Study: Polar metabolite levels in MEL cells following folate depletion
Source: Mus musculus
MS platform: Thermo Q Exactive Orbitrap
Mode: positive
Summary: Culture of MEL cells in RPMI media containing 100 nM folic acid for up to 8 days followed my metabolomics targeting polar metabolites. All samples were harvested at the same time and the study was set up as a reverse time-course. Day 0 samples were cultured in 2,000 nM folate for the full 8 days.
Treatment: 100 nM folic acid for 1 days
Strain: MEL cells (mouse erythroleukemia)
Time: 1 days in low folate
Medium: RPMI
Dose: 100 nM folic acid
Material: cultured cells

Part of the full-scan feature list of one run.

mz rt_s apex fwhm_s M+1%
482.934 736 6.6e4 12 -
440.962 736 5.7e4 14 -
260.001 737 7.3e4 10 -
210.061 738 5.6e5 14 -
256.030 738 4.0e5 15 14
297.056 738 3.2e5 13 15
272.007 738 2.9e5 15 6
200.164 738 1.9e5 339 -
313.034 738 1.4e5 14 -
257.153 738 1.3e5 34 -
274.040 738 1.0e5 14 -
300.201 738 8.7e4 281 -
193.034 738 7.4e4 12 -
142.938 738 7.3e4 14 -
136.021 738 6.5e4 193 -
230.990 740 1.3e5 16 -
364.202 741 1.3e5 16 55
384.077 741 7.3e4 14 -
112.051 742 1.2e5 23 -
371.013 744 5.8e5 17 8
505.960 744 5.6e5 16 -
353.003 745 6.0e5 16 8
236.998 745 9.7e4 35 -
522.988 745 8.8e4 15 18
507.961 745 8.8e4 17 -
464.081 745 8.4e4 10 -
562.964 745 7.0e4 19 -
521.938 746 2.7e5 15 10
505.974 746 1.4e5 17 -
606.084 747 5.7e5 16 20
404.025 747 3.0e5 19 12
102.128 747 2.5e5 304 -
543.920 747 7.7e4 19 -
392.995 747 7.1e4 19 -
74.060 747 5.6e4 142 -
214.647 749 1.1e5 23 -
628.066 749 7.2e4 14 -
744.770 752 1.0e5 26 -
83.060 752 5.9e4 150 -
185.128 754 1.6e5 28 -
